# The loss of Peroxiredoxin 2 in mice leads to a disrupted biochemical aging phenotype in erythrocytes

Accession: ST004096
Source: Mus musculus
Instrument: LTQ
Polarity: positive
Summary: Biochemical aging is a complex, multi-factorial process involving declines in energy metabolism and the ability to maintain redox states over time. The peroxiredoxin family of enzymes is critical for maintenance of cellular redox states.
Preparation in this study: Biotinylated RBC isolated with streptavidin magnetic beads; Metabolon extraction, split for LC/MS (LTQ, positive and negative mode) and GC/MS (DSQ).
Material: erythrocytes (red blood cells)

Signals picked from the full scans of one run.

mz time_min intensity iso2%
499.0 2.95 1.0e4 -
639.7 2.95 5.1e4 -
305.6 2.95 4.2e4 -
637.7 2.95 2.5e4 -
276.2 2.95 2.0e4 -
387.5 2.95 1.7e4 -
275.1 2.95 1.7e4 -
277.1 2.95 1.6e4 -
303.1 2.95 1.6e4 -
412.8 2.95 1.6e4 -
372.1 2.95 1.2e4 -
344.2 2.95 1.2e4 -
590.5 2.95 1.2e4 -
527.0 2.95 1.2e4 -
431.7 2.95 1.1e4 -
393.0 2.95 1.1e4 -
427.8 2.95 1.1e4 -
353.4 2.95 1.1e4 -
633.7 2.95 1.1e4 -
594.7 2.95 1.1e4 -
352.0 2.95 9.9e3 -
430.0 2.95 9.7e3 -
304.0 2.96 3.7e4 -
374.9 2.96 2.2e4 -
376.8 2.96 1.8e4 -
413.4 2.96 1.7e4 -
348.0 2.96 1.5e4 -
635.9 2.96 1.4e4 -
430.8 2.96 1.4e4 -
385.8 2.96 1.3e4 -
342.2 2.96 1.0e4 -
399.9 2.96 9.9e3 -
378.7 2.96 9.5e3 -
354.2 2.97 2.6e4 -
268.0 2.97 1.9e4 -
329.5 2.97 1.8e4 -
377.7 2.97 1.3e4 -
312.5 2.97 1.8e4 -
410.1 2.97 1.8e4 -
389.0 2.97 1.1e4 -
121.1 2.98 4.0e4 -
230.1 2.98 1.7e4 -
432.2 2.99 7.3e4 4
214.1 2.99 6.9e4 -
411.5 2.99 3.4e4 -
219.1 2.99 3.1e4 -
216.1 2.99 2.9e4 -
232.1 2.99 2.5e4 -
120.1 2.99 1.2e4 -
328.0 2.99 1.1e4 -
142.1 3.00 6.3e4 -
213.0 3.00 3.0e4 -
360.2 3.02 1.5e4 -
359.2 3.02 1.4e4 -
125.2 3.03 1.3e4 -
117.1 3.03 1.0e4 -
113.2 3.03 1.1e4 -
233.2 3.05 2.3e4 -
347.1 3.05 1.5e4 -
274.1 3.05 1.2e4 -
769.0 3.06 1.3e4 -
346.2 3.08 2.0e4 -
417.3 3.10 2.6e4 -
561.1 3.10 4.9e4 -
416.1 3.10 2.1e4 -
563.1 3.10 1.9e4 15
243.1 3.10 1.2e4 -
238.1 3.10 1.1e4 -
476.2 3.12 6.0e4 8
418.4 3.12 1.2e4 -
481.2 3.12 9.7e3 -
411.1 3.12 3.5e4 -
178.1 3.12 3.0e4 -
160.2 3.12 2.3e4 -
410.2 3.12 1.8e4 -
264.0 3.12 1.2e4 -
193.2 3.13 2.0e4 -
115.2 3.13 1.8e4 -
209.9 3.14 6.1e4 -
226.9 3.14 3.4e4 -
449.2 3.17 6.6e4 -
394.4 3.17 4.3e4 -
563.2 3.17 1.8e4 -
275.9 3.18 5.4e4 -
561.1 3.18 4.3e4 -
448.5 3.18 3.9e4 -
360.2 3.18 2.9e4 -
156.1 3.18 2.1e4 -
348.1 3.18 1.8e4 -
262.0 3.18 1.6e4 -
344.9 3.18 1.3e4 -
275.2 3.18 1.3e4 -
470.5 3.18 1.2e4 -
317.5 3.18 1.0e4 -
277.0 3.18 2.6e4 -
359.2 3.18 2.6e4 -
255.1 3.18 2.0e4 -
290.1 3.18 1.3e4 -
281.1 3.18 1.3e4 -
627.3 3.18 1.2e4 -
